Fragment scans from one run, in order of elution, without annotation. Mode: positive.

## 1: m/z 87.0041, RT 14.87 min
76.9982 71% / 84.0142 100% / 87.0036 56%

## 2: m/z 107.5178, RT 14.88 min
77.0026 36% / 84.0145 63% / 86.0063 100% / 87.0045 22%
93.0211 43% / 95.0124 47% / 95.9990 16% / 102.1418 18%
104.0195 16% / 105.0173 27%

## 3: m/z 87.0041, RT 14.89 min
77.0015 94% / 78.0009 100% / 82.9800 79%

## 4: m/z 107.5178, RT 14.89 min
84.0148 16% / 86.0053 16% / 87.0052 17% / 92.9891 8%
93.0210 100% / 95.0120 19% / 95.9654 8% / 96.0079 8%
102.0254 7% / 105.0285 15%

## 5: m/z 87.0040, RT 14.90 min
80.0114 41% / 84.0159 100% / 87.0035 55%

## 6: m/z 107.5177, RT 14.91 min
78.9313 7% / 82.9788 8% / 86.0067 66% / 87.0060 11%
88.9538 6% / 92.9561 5% / 93.0199 100% / 95.0123 14%
99.0142 6% / 104.0169 6%

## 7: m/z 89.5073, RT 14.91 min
77.9988 7% / 86.0056 6% / 87.0041 100%

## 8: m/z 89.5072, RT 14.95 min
77.9978 4% / 86.0064 5% / 87.0040 100%

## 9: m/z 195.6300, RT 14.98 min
103.9592 15% / 111.9826 14% / 132.9609 33% / 150.9700 24%
155.9768 76% / 164.9836 27% / 165.9908 16% / 173.9866 100%
193.1380 18% / 194.1210 46%

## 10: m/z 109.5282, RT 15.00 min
86.0063 10% / 87.0043 100% / 90.9473 5% / 96.0099 56%
99.0138 7% / 99.9482 14% / 105.0156 6%

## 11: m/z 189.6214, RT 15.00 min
90.9487 14% / 98.9754 17% / 119.0852 15% / 121.9681 23%
131.0007 15% / 132.9547 21% / 136.9501 16% / 146.9795 22%
164.9894 100% / 181.9490 16%

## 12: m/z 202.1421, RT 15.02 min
97.9686 26% / 118.9443 29% / 158.9626 58% / 159.9512 26%
159.9652 23% / 176.9721 100% / 177.9545 63% / 177.9805 26%
186.9580 33% / 195.9671 61%

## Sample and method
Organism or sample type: Mus musculus
Instrument: maXis
Run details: health: obese, CD8KO; antibiotics: none; method: reverse phase C18, ESI positive, maXis Impact HD; material: feces; extract: ethanol-water (9:1); treatment: high-fat diet; genotype: Cd8a knockout; time: 11 months; strain: C57Bl/6
Project: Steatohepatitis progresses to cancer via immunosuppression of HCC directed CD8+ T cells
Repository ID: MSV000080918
